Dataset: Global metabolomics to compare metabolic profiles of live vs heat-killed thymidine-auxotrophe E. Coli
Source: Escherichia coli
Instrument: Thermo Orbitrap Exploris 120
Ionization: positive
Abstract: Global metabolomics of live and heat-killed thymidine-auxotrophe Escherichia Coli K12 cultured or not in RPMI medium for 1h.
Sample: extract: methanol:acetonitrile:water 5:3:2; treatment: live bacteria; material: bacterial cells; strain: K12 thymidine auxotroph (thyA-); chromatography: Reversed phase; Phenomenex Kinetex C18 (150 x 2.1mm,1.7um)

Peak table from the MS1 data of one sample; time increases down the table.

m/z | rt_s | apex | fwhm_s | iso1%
222.146 | 116 | 5.7e4 | 2 | -
197.117 | 116 | 4.5e4 | 3 | -
290.913 | 116 | 3.8e4 | 7 | -
143.981 | 116 | 3.3e4 | 4 | -
131.534 | 116 | 8.6e5 | 14 | -
131.035 | 116 | 1.5e5 | 2 | -
345.847 | 116 | 7.8e4 | 9 | -
229.216 | 116 | 3.7e4 | 2 | -
221.115 | 116 | 3.1e4 | 4 | -
90.507 | 116 | 5.8e5 | 4 | -
226.180 | 116 | 4.3e5 | 2 | 16
244.191 | 116 | 3.6e5 | 2 | 13
266.173 | 116 | 8.3e4 | 2 | -
295.152 | 116 | 6.5e4 | 4 | -
154.994 | 116 | 5.9e4 | 2 | -
318.191 | 116 | 4.6e4 | 6 | -
322.883 | 116 | 4.1e4 | 5 | -
308.256 | 116 | 3.7e4 | 3 | -
153.993 | 116 | 3.5e4 | 6 | -
160.984 | 116 | 3.3e4 | 1 | -
186.131 | 116 | 1.3e5 | 7 | -
384.296 | 116 | 1.2e5 | 2 | -
209.946 | 116 | 8.5e4 | 13 | -
389.251 | 116 | 5.1e4 | 2 | -
253.216 | 116 | 4.2e4 | 8 | -
388.872 | 116 | 3.3e4 | 1 | -
290.269 | 117 | 2.1e5 | 2 | 18
175.169 | 117 | 1.1e5 | 2 | -
224.988 | 117 | 9.5e4 | 12 | -
369.263 | 117 | 8.8e4 | 2 | -
367.173 | 117 | 6.7e4 | 2 | -
362.217 | 117 | 5.2e4 | 5 | -
120.037 | 117 | 4.4e4 | 3 | -
168.919 | 117 | 4.3e4 | 9 | -
351.178 | 117 | 3.2e4 | 8 | -
223.988 | 117 | 6.2e5 | 21 | -
387.274 | 117 | 5.6e5 | 2 | 20
405.285 | 117 | 4.1e5 | 2 | -
230.248 | 117 | 3.5e5 | 2 | 15
250.619 | 117 | 1.7e5 | 2 | -
230.106 | 117 | 1.6e5 | 2 | 27
301.285 | 117 | 8.0e4 | 2 | -
316.285 | 117 | 5.3e4 | 2 | -
459.204 | 117 | 5.1e4 | 2 | -
131.162 | 117 | 4.8e4 | 14 | -
346.223 | 117 | 4.8e4 | 4 | -
357.877 | 117 | 4.1e4 | 6 | -
249.221 | 117 | 3.9e4 | 4 | -
255.159 | 117 | 3.7e4 | 5 | -
199.131 | 117 | 3.6e4 | 2 | -
167.986 | 117 | 3.6e4 | 5 | -
140.041 | 117 | 3.3e4 | 2 | -
325.162 | 117 | 3.2e4 | 3 | -
422.311 | 117 | 2.4e5 | 2 | 28
211.169 | 117 | 6.7e4 | 7 | -
91.009 | 117 | 5.4e4 | 8 | -
181.014 | 117 | 4.0e4 | 4 | -
416.373 | 117 | 3.9e4 | 11 | -
259.190 | 117 | 3.5e4 | 4 | -
90.507 | 117 | 5.3e5 | 4 | -
150.128 | 117 | 3.9e5 | 12 | -
314.850 | 117 | 1.1e5 | 10 | -
272.258 | 117 | 8.4e4 | 1 | -
232.191 | 117 | 7.3e4 | 1 | -
313.929 | 117 | 6.4e4 | 11 | -
277.933 | 117 | 6.2e4 | 7 | -
311.222 | 117 | 5.7e4 | 4 | -
285.290 | 117 | 4.9e4 | 3 | -
145.986 | 117 | 4.7e4 | 8 | -
360.238 | 117 | 4.7e4 | 6 | -
279.232 | 117 | 4.3e4 | 14 | -
119.514 | 117 | 4.2e4 | 5 | -
199.211 | 117 | 4.0e4 | 5 | -
253.180 | 117 | 3.8e4 | 4 | -
110.023 | 118 | 2.3e5 | 3 | -
186.222 | 118 | 1.8e5 | 2 | -
245.211 | 118 | 1.5e5 | 4 | 16
408.223 | 118 | 4.9e4 | 2 | -
357.246 | 118 | 4.1e4 | 5 | -
151.112 | 118 | 3.7e4 | 7 | -
288.290 | 118 | 3.1e5 | 2 | 21
227.201 | 118 | 3.0e5 | 3 | 20
267.193 | 118 | 8.5e4 | 3 | -
293.211 | 118 | 4.2e4 | 6 | -
339.141 | 118 | 3.2e4 | 3 | -
215.164 | 118 | 9.5e4 | 2 | -
304.285 | 118 | 6.3e4 | 2 | -
237.146 | 118 | 5.5e4 | 3 | -
209.190 | 118 | 4.2e4 | 4 | -
341.251 | 118 | 3.5e4 | 11 | -
153.091 | 118 | 3.5e4 | 3 | -
255.196 | 118 | 3.4e4 | 6 | -
343.296 | 118 | 4.0e5 | 2 | 26
216.141 | 118 | 2.3e5 | 10 | 14
236.162 | 118 | 1.7e5 | 2 | -
197.154 | 118 | 9.6e4 | 6 | -
281.247 | 118 | 9.2e4 | 12 | -
174.957 | 118 | 7.9e4 | 14 | -
343.266 | 118 | 7.5e4 | 13 | -
354.932 | 118 | 7.4e4 | 16 | -
334.186 | 118 | 6.9e4 | 2 | -
244.263 | 118 | 6.9e4 | 3 | -
450.825 | 118 | 4.6e4 | 8 | -
173.154 | 118 | 3.8e4 | 8 | -
326.937 | 118 | 3.7e4 | 12 | -
214.180 | 119 | 2.5e5 | 2 | 12
227.164 | 119 | 8.6e4 | 2 | -
209.154 | 119 | 6.8e4 | 4 | -
99.081 | 119 | 6.4e4 | 2 | -
371.316 | 119 | 2.7e5 | 11 | -
410.239 | 119 | 5.8e4 | 2 | -
364.269 | 119 | 4.1e4 | 8 | -
163.112 | 119 | 3.7e5 | 2 | 13
442.337 | 119 | 1.1e5 | 2 | -
346.259 | 119 | 5.1e4 | 4 | -
286.274 | 119 | 4.4e4 | 2 | -
415.194 | 119 | 4.2e4 | 2 | -
222.149 | 119 | 3.6e4 | 2 | -
388.342 | 119 | 3.5e4 | 7 | -
426.194 | 120 | 1.3e5 | 2 | 27
155.143 | 120 | 6.9e4 | 7 | -
203.091 | 120 | 5.2e4 | 1 | -
447.293 | 120 | 3.6e4 | 2 | -
325.201 | 120 | 3.3e4 | 3 | -
295.227 | 120 | 9.7e5 | 2 | 19
213.600 | 120 | 3.9e5 | 2 | 21
299.110 | 120 | 2.9e5 | 2 | 14
277.128 | 120 | 1.8e5 | 1 | -
385.167 | 120 | 1.4e5 | 2 | -
234.114 | 120 | 1.1e5 | 2 | 33
421.144 | 120 | 7.7e4 | 2 | -
453.155 | 120 | 6.9e4 | 2 | -
195.138 | 120 | 6.4e4 | 3 | -
311.146 | 120 | 4.5e4 | 8 | -
426.170 | 120 | 3.9e4 | 2 | -
336.202 | 120 | 3.6e4 | 3 | -
423.141 | 120 | 3.4e4 | 1 | -
402.249 | 120 | 3.4e4 | 5 | -
313.237 | 120 | 5.2e5 | 2 | 21
322.186 | 120 | 1.2e5 | 1 | -
388.277 | 120 | 1.0e5 | 2 | -
327.141 | 120 | 1.0e5 | 2 | -
230.106 | 120 | 9.5e4 | 2 | -
348.274 | 120 | 9.1e4 | 2 | -
277.216 | 120 | 8.6e4 | 2 | -
297.242 | 120 | 7.3e4 | 14 | -
235.114 | 120 | 4.6e4 | 2 | -
357.239 | 120 | 4.4e4 | 7 | -
376.306 | 120 | 4.0e4 | 1 | -
350.217 | 120 | 3.9e4 | 3 | -
381.189 | 120 | 3.2e4 | 5 | -
405.285 | 120 | 7.4e5 | 2 | 24
397.324 | 120 | 2.3e5 | 9 | 26
443.126 | 120 | 7.7e4 | 2 | -
372.319 | 120 | 7.3e4 | 9 | -
335.219 | 120 | 6.7e4 | 12 | -
450.343 | 120 | 6.0e4 | 2 | -
225.185 | 120 | 4.3e4 | 9 | -
211.133 | 120 | 4.0e4 | 6 | -
341.157 | 120 | 3.9e4 | 4 | -
235.130 | 120 | 3.6e4 | 4 | -
241.216 | 121 | 7.1e4 | 6 | -
349.199 | 121 | 3.8e4 | 9 | -
302.305 | 121 | 3.3e5 | 2 | 23
318.300 | 121 | 1.1e5 | 1 | -
293.172 | 121 | 3.6e4 | 3 | -
272.258 | 121 | 9.6e4 | 2 | -
309.131 | 121 | 3.7e4 | 2 | -
261.110 | 121 | 2.0e5 | 2 | 15
258.279 | 121 | 9.9e4 | 2 | -
385.183 | 121 | 5.9e4 | 3 | -
143.143 | 121 | 3.4e4 | 2 | -
228.196 | 122 | 9.8e5 | 2 | 15
193.159 | 122 | 4.1e4 | 2 | -
266.152 | 122 | 3.2e4 | 1 | -
250.178 | 122 | 1.1e6 | 2 | 12
270.316 | 122 | 6.7e4 | 2 | -
273.254 | 122 | 3.6e4 | 2 | -
500.379 | 122 | 7.0e4 | 2 | 24
284.837 | 122 | 3.8e4 | 10 | -
247.227 | 122 | 3.4e4 | 2 | -
213.146 | 123 | 8.2e5 | 2 | 11
191.164 | 123 | 9.5e4 | 2 | -
316.321 | 123 | 9.6e4 | 3 | -
430.840 | 123 | 4.7e4 | 12 | -
255.159 | 123 | 3.4e4 | 2 | -
616.177 | 123 | 1.1e5 | 6 | 44
223.064 | 123 | 9.2e4 | 2 | -
527.287 | 123 | 3.5e4 | 1 | -
223.169 | 123 | 3.5e4 | 8 | -
279.093 | 123 | 9.6e5 | 2 | 21
432.238 | 123 | 9.2e5 | 2 | 24
387.180 | 123 | 9.1e5 | 2 | 23
404.207 | 123 | 8.3e5 | 2 | 26
163.112 | 123 | 4.4e5 | 2 | 12
425.136 | 123 | 3.0e5 | 2 | 25
301.075 | 123 | 2.9e5 | 2 | 20
455.218 | 123 | 1.2e5 | 2 | 40
267.123 | 123 | 3.7e4 | 2 | -
342.102 | 123 | 3.5e4 | 2 | -
393.298 | 124 | 4.0e5 | 10 | 24
203.201 | 124 | 9.2e4 | 2 | -
128.118 | 124 | 6.7e4 | 2 | -
210.185 | 124 | 5.9e4 | 2 | -
546.488 | 124 | 1.1e6 | 11 | 36
295.227 | 124 | 7.5e5 | 2 | 20
85.076 | 124 | 2.2e5 | 2 | -
385.167 | 124 | 1.6e5 | 2 | 19
321.240 | 124 | 7.0e4 | 9 | -
337.235 | 124 | 6.7e4 | 17 | -
151.075 | 124 | 6.5e4 | 2 | -
99.056 | 124 | 5.3e4 | 2 | -
214.253 | 124 | 3.8e4 | 5 | -
314.305 | 124 | 3.2e4 | 2 | -
313.237 | 124 | 4.9e5 | 2 | 19
304.300 | 124 | 2.8e5 | 2 | 21
375.212 | 124 | 2.0e5 | 2 | 21
213.600 | 124 | 1.0e5 | 1 | -
192.138 | 124 | 9.7e4 | 1 | -
411.188 | 124 | 9.1e4 | 2 | -
433.170 | 124 | 7.9e4 | 2 | -
277.216 | 124 | 6.3e4 | 2 | -
443.199 | 124 | 6.0e4 | 2 | -
407.149 | 124 | 6.0e4 | 2 | -
443.126 | 124 | 5.8e4 | 2 | -
376.306 | 124 | 4.9e4 | 1 | -
198.527 | 124 | 4.8e4 | 2 | -
511.187 | 124 | 4.3e4 | 2 | -
103.087 | 124 | 4.2e4 | 6 | -
369.204 | 124 | 3.9e4 | 1 | -
413.186 | 124 | 3.7e4 | 2 | -
140.068 | 124 | 3.6e4 | 9 | -
102.128 | 124 | 2.8e5 | 20 | 6
351.214 | 124 | 8.1e4 | 9 | 20
348.275 | 124 | 5.9e4 | 2 | -
273.242 | 124 | 4.2e4 | 6 | -
333.204 | 124 | 3.9e4 | 10 | -
148.112 | 124 | 3.5e4 | 12 | -
381.243 | 124 | 3.5e4 | 18 | -
323.183 | 124 | 3.2e4 | 4 | -
335.306 | 125 | 5.9e4 | 12 | 33
265.177 | 125 | 4.9e4 | 5 | -
243.195 | 125 | 4.3e4 | 3 | -
249.146 | 125 | 3.5e4 | 5 | -
371.327 | 125 | 2.6e5 | 2 | 23
362.853 | 125 | 6.9e4 | 13 | -
225.149 | 125 | 5.5e4 | 1 | -
393.309 | 125 | 5.1e4 | 1 | -
531.241 | 126 | 4.2e4 | 2 | -
327.008 | 126 | 1.8e5 | 1 | -
329.005 | 126 | 1.5e5 | 1 | -
311.185 | 126 | 6.7e4 | 2 | -
331.002 | 126 | 4.7e4 | 1 | -
558.421 | 126 | 4.5e4 | 2 | -
199.180 | 126 | 4.5e4 | 2 | -
168.080 | 126 | 3.7e4 | 1 | -
299.183 | 126 | 6.5e4 | 2 | -
298.347 | 127 | 1.7e5 | 2 | 20
393.286 | 127 | 3.7e4 | 1 | -
346.332 | 127 | 3.5e4 | 2 | -
85.076 | 127 | 2.3e5 | 2 | -
457.205 | 127 | 1.2e5 | 2 | 22
101.071 | 127 | 8.7e4 | 3 | -
99.056 | 127 | 8.0e4 | 1 | -
172.170 | 127 | 4.9e4 | 1 | -
235.133 | 127 | 4.4e4 | 1 | -
437.194 | 127 | 5.5e5 | 2 | 26
460.269 | 127 | 2.4e5 | 1 | 25
415.212 | 127 | 2.2e5 | 1 | 26
453.167 | 127 | 5.7e4 | 1 | -
483.249 | 127 | 5.6e4 | 1 | -
271.188 | 127 | 5.0e4 | 2 | -
426.262 | 127 | 4.7e4 | 2 | -
383.259 | 127 | 4.5e4 | 8 | -
249.206 | 127 | 4.1e4 | 2 | -
295.190 | 127 | 8.6e4 | 1 | -
527.367 | 127 | 5.8e4 | 2 | 54
99.014 | 127 | 5.6e4 | 1 | -
357.165 | 127 | 5.1e4 | 1 | -
703.508 | 127 | 4.1e4 | 3 | 79
452.277 | 128 | 6.7e5 | 3 | 23
474.259 | 128 | 1.6e5 | 3 | 24
496.241 | 128 | 7.3e4 | 3 | -
90.008 | 128 | 5.0e4 | 3 | -
505.353 | 128 | 8.1e4 | 2 | 45
483.340 | 128 | 1.0e5 | 2 | 60
378.212 | 128 | 6.7e4 | 2 | 16
461.327 | 128 | 1.5e5 | 2 | 46
201.185 | 128 | 9.5e4 | 3 | -
463.805 | 128 | 4.1e4 | 2 | 46
439.314 | 129 | 1.4e5 | 2 | 48
413.287 | 129 | 5.0e4 | 2 | -
179.107 | 129 | 2.2e5 | 1 | 11
417.301 | 129 | 1.0e5 | 2 | 45
278.209 | 129 | 4.4e4 | 2 | -
256.227 | 129 | 4.1e4 | 2 | -
441.792 | 129 | 4.0e4 | 2 | 49
402.358 | 129 | 1.7e5 | 2 | 21
772.542 | 129 | 6.7e4 | 2 | 43
250.119 | 129 | 4.5e4 | 2 | -
419.778 | 129 | 4.3e4 | 2 | 57
98.512 | 130 | 8.8e5 | 2 | -
110.022 | 130 | 7.5e4 | 1 | -
212.201 | 130 | 6.4e4 | 2 | -
383.168 | 130 | 5.4e4 | 2 | -
641.330 | 130 | 3.2e4 | 9 | -
728.516 | 130 | 1.0e5 | 2 | 43
684.490 | 130 | 1.4e5 | 2 | 32
640.464 | 130 | 1.5e5 | 2 | 35
681.496 | 130 | 6.0e4 | 4 | 68
90.008 | 130 | 3.9e4 | 2 | -
596.437 | 131 | 1.3e5 | 2 | 33
235.133 | 131 | 3.7e4 | 3 | -
89.507 | 131 | 7.6e5 | 2 | -
552.411 | 131 | 1.5e5 | 2 | 30
288.253 | 131 | 7.4e4 | 2 | -
332.331 | 131 | 2.1e5 | 4 | 26
508.385 | 131 | 1.3e5 | 2 | 29
378.212 | 131 | 6.7e4 | 2 | -
99.014 | 131 | 4.2e4 | 2 | -
337.105 | 132 | 2.1e5 | 2 | 19
464.358 | 132 | 1.2e5 | 2 | 28
420.332 | 132 | 8.5e4 | 3 | 22
469.314 | 132 | 3.3e4 | 2 | -
657.325 | 132 | 1.1e5 | 4 | 37
307.188 | 132 | 1.1e5 | 3 | 19
659.482 | 132 | 8.9e4 | 4 | 77
302.233 | 132 | 5.2e4 | 2 | -
652.370 | 132 | 4.8e4 | 4 | 39
428.373 | 132 | 4.5e4 | 4 | -
376.306 | 132 | 4.4e4 | 2 | -
312.113 | 133 | 5.4e4 | 2 | -
244.227 | 133 | 3.5e4 | 2 | -
167.070 | 133 | 2.4e5 | 2 | 8
193.122 | 133 | 4.2e4 | 2 | -
398.215 | 133 | 1.3e5 | 2 | 22
201.185 | 133 | 6.5e4 | 2 | -
323.123 | 133 | 6.5e4 | 2 | -
466.293 | 134 | 4.3e5 | 4 | 26
488.275 | 134 | 1.3e5 | 4 | 24
510.257 | 134 | 5.3e4 | 4 | -
99.014 | 134 | 5.0e4 | 4 | -
279.159 | 134 | 3.7e4 | 2 | -
226.951 | 134 | 5.4e5 | 3 | -
637.469 | 134 | 1.4e5 | 4 | 70
279.232 | 134 | 4.2e4 | 12 | -
639.946 | 134 | 3.3e4 | 4 | 69
186.185 | 134 | 3.3e4 | 3 | -
238.216 | 134 | 9.2e4 | 2 | -
174.953 | 135 | 3.7e4 | 18 | -
416.374 | 135 | 3.2e4 | 3 | -
354.285 | 135 | 1.0e5 | 4 | 22
251.128 | 135 | 6.7e4 | 2 | -
90.008 | 135 | 5.2e4 | 6 | -
89.507 | 135 | 8.8e5 | 3 | -
327.214 | 135 | 3.9e4 | 4 | -
508.857 | 135 | 3.6e4 | 14 | -
281.295 | 136 | 8.3e4 | 7 | -
381.330 | 136 | 2.2e5 | 36 | 23
615.455 | 136 | 1.7e5 | 4 | 69
617.933 | 136 | 4.7e4 | 3 | 68
706.502 | 136 | 4.6e4 | 9 | 34
311.164 | 136 | 1.3e5 | 2 | 19
333.146 | 136 | 1.3e5 | 2 | 32
172.956 | 136 | 1.2e5 | 15 | -
272.222 | 136 | 8.6e4 | 2 | -
452.322 | 136 | 7.0e4 | 7 | 24
316.186 | 136 | 3.6e4 | 1 | -
112.520 | 136 | 1.1e5 | 6 | -
197.154 | 136 | 6.3e4 | 2 | -
390.284 | 136 | 4.8e4 | 10 | -
98.512 | 137 | 1.1e6 | 13 | -
209.154 | 137 | 1.1e5 | 2 | -
623.320 | 137 | 9.8e4 | 5 | 56
319.224 | 137 | 6.5e4 | 10 | -
99.014 | 137 | 6.0e4 | 4 | -
498.828 | 137 | 3.3e4 | 14 | -
457.277 | 137 | 4.0e4 | 7 | -
625.335 | 137 | 2.7e5 | 6 | 40
620.380 | 137 | 2.5e5 | 6 | 41
159.969 | 137 | 7.5e4 | 12 | -
369.225 | 137 | 6.9e4 | 7 | -
338.290 | 137 | 6.1e4 | 2 | -
200.201 | 137 | 5.9e4 | 2 | -
693.615 | 137 | 5.8e4 | 32 | -
343.245 | 137 | 4.3e4 | 1 | -
382.317 | 137 | 4.2e4 | 3 | -
733.646 | 137 | 3.9e4 | 13 | -
770.682 | 137 | 3.6e4 | 25 | -
89.507 | 137 | 9.2e5 | 3 | -
243.136 | 137 | 2.7e5 | 2 | 15
299.219 | 137 | 9.4e4 | 2 | -
277.237 | 137 | 9.0e4 | 2 | -
294.264 | 137 | 8.1e4 | 2 | -
321.264 | 137 | 4.1e4 | 2 | -
696.270 | 137 | 4.0e4 | 4 | -
284.162 | 137 | 3.7e4 | 1 | -
730.245 | 137 | 3.5e4 | 4 | -
267.172 | 138 | 4.3e5 | 2 | 14
702.214 | 138 | 3.9e5 | 4 | 68
